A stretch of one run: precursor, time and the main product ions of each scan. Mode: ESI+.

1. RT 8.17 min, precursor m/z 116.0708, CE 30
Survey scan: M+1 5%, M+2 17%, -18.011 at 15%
mz = [70.0653,116.0708]
h = [100,25]

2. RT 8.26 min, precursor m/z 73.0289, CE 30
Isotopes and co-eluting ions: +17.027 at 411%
mz = [56.0498,56.0578,56.9444,57.7938,58.0606,67.0436,73.0285]
h = [23,100,17,17,15,17,33]

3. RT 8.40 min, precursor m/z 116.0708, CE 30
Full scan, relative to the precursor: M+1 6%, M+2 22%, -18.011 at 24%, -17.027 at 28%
mz = [70.0653,116.0708]
h = [100,25]

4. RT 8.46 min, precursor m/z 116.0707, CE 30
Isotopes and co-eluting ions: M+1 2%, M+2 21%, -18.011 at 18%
mz = [70.0653,116.0707]
h = [100,27]

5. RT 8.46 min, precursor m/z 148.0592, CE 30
mz = [84.0445,85.0478,102.0745,130.0500,131.0536]
h = [30,87,8,5,100]

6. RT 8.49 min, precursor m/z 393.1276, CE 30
mz = [84.0445,130.0499,147.0765]
h = [17,69,100]

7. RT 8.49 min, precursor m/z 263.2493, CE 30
mz = [105.1109,107.1155,130.0503,143.1892,147.0771,165.8502,216.2408]
h = [14,16,100,14,20,14,58]

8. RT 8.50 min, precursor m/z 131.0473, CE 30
mz = [84.0445,85.0477,86.0318]
h = [31,100,5]

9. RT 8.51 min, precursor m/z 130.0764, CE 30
mz = [84.0445,85.0285]
h = [100,5]

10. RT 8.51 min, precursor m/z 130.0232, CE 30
mz = [84.0445,85.0285]
h = [100,5]

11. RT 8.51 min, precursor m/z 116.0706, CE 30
mz = [70.0653,116.0708]
h = [100,27]

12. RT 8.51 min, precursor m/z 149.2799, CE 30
mz = [84.0445,85.0479,86.0486,132.0545]
h = [63,7,26,100]

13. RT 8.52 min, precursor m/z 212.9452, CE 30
mz = [58.6643,65.6225,91.3385,96.3924,101.4882,118.5966,118.7490,168.0639]
h = [77,78,97,86,87,77,85,100]

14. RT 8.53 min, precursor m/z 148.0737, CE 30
mz = [84.0443,85.0477,102.0744,130.0505,131.0535]
h = [36,95,7,10,100]

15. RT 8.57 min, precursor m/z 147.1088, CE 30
mz = [84.0445,101.0710,130.0499]
h = [100,6,89]

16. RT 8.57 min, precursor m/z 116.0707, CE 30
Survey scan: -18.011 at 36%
mz = [70.0653,116.0707]
h = [100,26]

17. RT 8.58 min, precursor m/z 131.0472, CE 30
mz = [84.0445,85.0477,86.0318]
h = [29,100,6]

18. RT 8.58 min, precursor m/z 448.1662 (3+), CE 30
mz = [106.0500,127.0391,145.0497]
h = [100,6,5]

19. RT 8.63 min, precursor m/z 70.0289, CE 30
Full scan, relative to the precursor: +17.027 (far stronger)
mz = [53.0026,70.0289]
h = [2,100]

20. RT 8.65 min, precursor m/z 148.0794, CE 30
mz = [84.0445,102.0551,130.0500]
h = [100,32,27]

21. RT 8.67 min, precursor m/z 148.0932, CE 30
mz = [84.0445,102.0551,130.0500]
h = [100,35,26]

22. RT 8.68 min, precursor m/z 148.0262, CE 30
mz = [84.0444,102.0550,130.0500]
h = [100,33,29]

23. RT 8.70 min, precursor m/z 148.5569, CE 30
mz = [84.0445,85.0478,102.0553,130.0501]
h = [100,7,27,28]

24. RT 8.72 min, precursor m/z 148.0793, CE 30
mz = [84.0445,102.0551,130.0500]
h = [100,35,26]

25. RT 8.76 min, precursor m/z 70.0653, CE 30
mz = [68.0496,70.0652]
h = [2,100]

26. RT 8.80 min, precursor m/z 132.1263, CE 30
mz = [60.0559,61.0530,61.0591,72.0809,73.0842,98.0794,115.1065]
h = [44,10,10,55,100,7,38]

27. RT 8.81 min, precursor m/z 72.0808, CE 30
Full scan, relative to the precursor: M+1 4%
mz = [55.0546,72.0809]
h = [1,100]

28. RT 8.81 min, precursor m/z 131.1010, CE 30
mz = [60.0559,72.0809,97.0763,114.1027]
h = [36,100,5,28]

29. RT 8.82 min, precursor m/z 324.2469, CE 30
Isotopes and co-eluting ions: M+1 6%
mz = [60.0559,72.0809,114.1027,131.1292]
h = [6,8,7,100]

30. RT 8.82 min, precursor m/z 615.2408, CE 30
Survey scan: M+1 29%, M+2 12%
mz = [60.0559,72.0809,114.1026,131.1291]
h = [9,12,8,100]

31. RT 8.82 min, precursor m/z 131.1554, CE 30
mz = [60.0559,72.0809,97.0761,114.1027]
h = [38,100,5,29]

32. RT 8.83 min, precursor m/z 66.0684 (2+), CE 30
mz = [55.0294,55.0546,60.0559,72.0557,72.0809,73.0636,86.0714,97.0761,114.1028]
h = [7,88,32,63,57,8,100,5,69]

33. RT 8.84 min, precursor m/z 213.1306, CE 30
mz = [76.1958,90.6305,105.6090,131.7148,141.0007,158.0270,172.6286]
h = [50,47,60,52,100,86,54]

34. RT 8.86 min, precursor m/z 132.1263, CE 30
mz = [60.0559,61.0530,61.0594,72.0809,73.0841,98.0795,115.1064]
h = [48,9,9,51,100,7,35]

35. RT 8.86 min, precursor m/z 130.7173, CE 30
mz = [60.0559,72.0809,97.0761,114.1027]
h = [37,100,5,30]

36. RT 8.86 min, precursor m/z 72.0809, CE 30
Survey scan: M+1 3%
mz = [55.0546,72.0809]
h = [1,100]

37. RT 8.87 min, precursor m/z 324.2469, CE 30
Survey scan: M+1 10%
mz = [60.0559,72.0810,114.1026,131.1292]
h = [8,10,8,100]

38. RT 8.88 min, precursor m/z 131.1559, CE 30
mz = [60.0559,72.0809,97.0760,114.1028]
h = [37,100,6,24]

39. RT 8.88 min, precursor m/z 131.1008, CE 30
mz = [60.0559,72.0809,97.0762,114.1027]
h = [40,100,5,30]

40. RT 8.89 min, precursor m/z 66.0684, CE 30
mz = [55.0295,55.0546,60.0560]
h = [6,100,34]

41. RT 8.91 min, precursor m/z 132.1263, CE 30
mz = [60.0559,61.0533,61.0596,72.0809,73.0842,98.0799,115.1063]
h = [44,14,11,54,100,5,41]

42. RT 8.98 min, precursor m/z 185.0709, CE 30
mz = [60.0811,61.0844,86.0964,87.0998,124.9999,126.0033]
h = [10,14,4,100,44,26]

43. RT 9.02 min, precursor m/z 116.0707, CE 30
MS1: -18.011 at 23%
mz = [70.0653,116.0707]
h = [100,26]

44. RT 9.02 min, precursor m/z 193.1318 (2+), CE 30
mz = [58.0655,59.0733,60.0811,70.0653,112.0871,112.5790,124.0758,135.5817,149.5974,175.1191,193.1317,228.1709,229.1544,270.1562]
h = [5,5,5,18,7,3,4,3,15,4,100,4,17,3]

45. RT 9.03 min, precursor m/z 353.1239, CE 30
mz = [86.0965,184.0735]
h = [5,100]

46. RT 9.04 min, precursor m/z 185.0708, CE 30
mz = [60.0811,61.0844,86.0964,87.0998,125.0000,126.0033]
h = [10,15,4,100,43,29]

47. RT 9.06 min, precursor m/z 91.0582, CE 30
mz = [73.0477,91.0582]
h = [8,100]

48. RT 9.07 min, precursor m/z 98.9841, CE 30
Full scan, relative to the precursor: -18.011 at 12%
mz = [82.0291,98.9843]
h = [1,100]

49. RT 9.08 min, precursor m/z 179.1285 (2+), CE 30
mz = [67.0544,70.0653,84.0809,85.0649,92.0783,142.0864,147.6125,152.0707,169.0972,179.1286,183.1492,228.1709,229.1545,340.2234]
h = [15,9,100,20,10,7,42,22,10,65,6,61,47,23]

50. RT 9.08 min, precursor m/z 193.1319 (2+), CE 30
mz = [58.0654,59.0733,60.0811,70.0653,112.0872,112.5790,124.0759,149.5975,175.1190,176.0710,193.1317,229.1296,229.1544,270.1564]
h = [5,5,5,17,7,3,5,15,5,3,100,3,16,3]

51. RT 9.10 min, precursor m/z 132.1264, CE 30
mz = [60.0559,61.0530,61.0591,72.0809,73.0842,98.0794,115.1065]
h = [49,11,12,56,100,7,39]

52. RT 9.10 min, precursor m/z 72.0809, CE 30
mz = [55.0546,72.0809]
h = [1,100]

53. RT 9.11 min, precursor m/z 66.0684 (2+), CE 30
mz = [55.0295,55.0546,60.0560,72.0558,72.0809,86.0714,97.0763,114.1027]
h = [6,97,30,66,64,100,5,65]

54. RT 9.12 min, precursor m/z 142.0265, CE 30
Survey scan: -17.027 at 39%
mz = [64.9768,70.0656,116.0959]
h = [60,100,58]

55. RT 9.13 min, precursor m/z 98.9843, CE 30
mz = [98.9843]
h = [100]

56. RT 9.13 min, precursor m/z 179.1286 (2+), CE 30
mz = [67.0544,70.0653,84.0809,85.0649,92.0783,142.0862,147.6125,152.0708,169.0969,179.1286,183.1491,228.1709,229.1546,340.2235]
h = [15,8,100,21,10,6,44,20,8,65,6,60,46,22]

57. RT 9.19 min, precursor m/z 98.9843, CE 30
mz = [98.9842,99.0553]
h = [100,1]

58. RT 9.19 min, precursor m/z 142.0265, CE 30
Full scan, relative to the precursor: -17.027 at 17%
mz = [70.0654,96.0443,105.0635]
h = [100,95,48]

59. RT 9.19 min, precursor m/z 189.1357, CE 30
mz = [60.0811,84.0809,130.0863]
h = [51,80,100]

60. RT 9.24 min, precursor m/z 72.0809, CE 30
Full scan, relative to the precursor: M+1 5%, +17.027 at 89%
mz = [55.0546,72.0808]
h = [1,100]

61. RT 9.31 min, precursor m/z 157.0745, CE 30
mz = [96.0637,110.0714,111.0751]
h = [7,25,100]

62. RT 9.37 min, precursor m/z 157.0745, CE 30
mz = [96.0637,110.0714,111.0750]
h = [6,23,100]

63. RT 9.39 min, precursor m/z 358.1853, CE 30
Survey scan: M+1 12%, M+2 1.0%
mz = [175.1191,184.0734]
h = [8,100]

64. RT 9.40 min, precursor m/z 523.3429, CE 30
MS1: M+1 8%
mz = [175.1191]
h = [100]

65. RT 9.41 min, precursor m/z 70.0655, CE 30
mz = [68.0496,70.0652]
h = [2,100]

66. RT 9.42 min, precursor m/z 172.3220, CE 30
mz = [126.0552]
h = [100]

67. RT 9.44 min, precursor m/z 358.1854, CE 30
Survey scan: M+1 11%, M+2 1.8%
mz = [175.1191,184.0735]
h = [8,100]

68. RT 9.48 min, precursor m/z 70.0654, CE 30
mz = [68.0496,70.0653]
h = [2,100]

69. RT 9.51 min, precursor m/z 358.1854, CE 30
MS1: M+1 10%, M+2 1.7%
mz = [175.1191,184.0735]
h = [7,100]

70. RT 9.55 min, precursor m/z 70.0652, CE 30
mz = [68.0496,70.0653]
h = [2,100]

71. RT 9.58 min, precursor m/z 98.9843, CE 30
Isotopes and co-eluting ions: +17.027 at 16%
mz = [98.9843,99.0554,99.0636,99.0918]
h = [100,2,1,1]

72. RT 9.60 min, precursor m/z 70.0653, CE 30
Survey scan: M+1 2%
mz = [68.0496,70.0653]
h = [2,100]

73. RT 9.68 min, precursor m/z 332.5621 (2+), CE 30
mz = [97.0286,123.0554,136.0619,232.0831,348.0706,428.0371]
h = [12,100,67,6,7,15]

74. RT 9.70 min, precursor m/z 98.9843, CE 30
mz = [98.9843,99.0440,99.0554]
h = [100,1,1]

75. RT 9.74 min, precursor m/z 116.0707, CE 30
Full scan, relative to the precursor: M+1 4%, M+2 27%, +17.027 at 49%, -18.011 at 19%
mz = [70.0653,116.0707]
h = [100,25]

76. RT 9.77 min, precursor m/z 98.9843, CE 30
mz = [71.0601,98.9843]
h = [1,100]

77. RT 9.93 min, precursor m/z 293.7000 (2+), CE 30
mz = [70.0653,84.0809,128.0707,129.1023,130.0862,160.0605,189.1601,227.1394,285.1866,286.2126,287.2159,293.6997,397.2448,458.2975]
h = [14,100,42,34,8,7,13,8,24,94,10,85,11,39]

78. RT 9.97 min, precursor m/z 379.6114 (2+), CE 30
mz = [74.0060,76.0393,84.0445,130.0500,147.0475,177.0332,211.1081,243.0452,315.0897,342.0948,379.6118,389.1492,453.1473,629.1707]
h = [63,30,92,100,43,46,15,16,37,25,25,21,62,15]

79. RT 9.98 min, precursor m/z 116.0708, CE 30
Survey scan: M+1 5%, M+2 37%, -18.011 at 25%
mz = [70.0653,116.0708]
h = [100,26]

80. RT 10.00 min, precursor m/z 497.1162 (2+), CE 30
mz = [130.0501,136.0619,159.0583,177.0331,283.6005,293.0989,348.0705,428.0370,437.1530,566.1950]
h = [7,100,5,9,5,11,19,29,25,25]

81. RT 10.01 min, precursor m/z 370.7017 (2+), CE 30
mz = [84.0809,129.1024,220.6472,245.6548,248.1397,254.1683,254.6698,284.6947,285.1951,286.2127,370.7015,381.2131,397.2451,440.2871]
h = [49,16,36,24,11,82,15,65,13,66,100,9,15,9]

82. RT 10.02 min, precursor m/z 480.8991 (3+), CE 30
mz = [173.1286,201.1238,441.7313,480.8989,497.7401,506.2522,506.7534,587.2790,620.7869,621.2888,655.7938,664.3033,664.8041,701.3229]
h = [14,10,8,7,7,100,41,9,31,19,5,53,27,5]

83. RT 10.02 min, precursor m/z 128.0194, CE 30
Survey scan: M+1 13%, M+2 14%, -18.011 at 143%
mz = [55.6455,58.0733,69.2103,71.8669,97.6590,118.0351]
h = [52,65,56,62,58,100]

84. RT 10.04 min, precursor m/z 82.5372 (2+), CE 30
mz = [62.0241,71.0293,71.5297,80.0345,100.0244]
h = [7,100,10,27,6]

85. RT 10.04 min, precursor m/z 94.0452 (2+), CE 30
mz = [71.0293,71.5297,80.0345]
h = [100,9,26]

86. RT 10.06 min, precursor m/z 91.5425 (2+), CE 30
mz = [50.0018,50.1626,55.3763,62.9578,71.5526,77.2524,97.7653,117.2499,136.9379]
h = [83,96,100,77,87,90,83,87,95]

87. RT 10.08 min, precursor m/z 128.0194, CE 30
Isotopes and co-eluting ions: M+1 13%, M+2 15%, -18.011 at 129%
mz = [50.0038,74.0521,82.0654]
h = [93,95,100]

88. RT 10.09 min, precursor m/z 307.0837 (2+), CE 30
mz = [76.0394,84.0445,130.0500,131.0444,177.0331,179.0487,211.0208,231.0437,235.0208,243.0437,257.0768,275.5676,298.5701,355.0744]
h = [26,96,100,6,26,16,6,33,18,11,9,11,7,26]

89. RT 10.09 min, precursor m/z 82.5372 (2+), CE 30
mz = [55.0547,56.0500,71.0292,71.5299,80.0344,100.0246]
h = [8,9,100,13,23,9]

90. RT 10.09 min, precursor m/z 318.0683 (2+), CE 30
mz = [76.0394,84.0445,130.0500,181.0609,211.0714,253.5468,257.0773,280.5522,286.5520,318.0682,346.0559,348.0709,380.0433,506.0866]
h = [38,100,86,27,17,40,31,21,53,60,29,21,28,30]

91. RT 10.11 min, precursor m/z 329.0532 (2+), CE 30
mz = [84.0445,130.0502,251.0269,273.5363,284.0316,293.0367,297.5366,298.0334,306.5421,307.0419,315.5468,320.0474,320.5415,329.0530]
h = [11,13,12,10,24,16,15,11,54,21,19,8,11,100]

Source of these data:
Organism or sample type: Arabidopsis thaliana
MS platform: Thermo Q Exactive HF hybrid Orbitrap
This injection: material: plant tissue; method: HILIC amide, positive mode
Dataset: Arabidopsis Nit1 knockout metabolomics
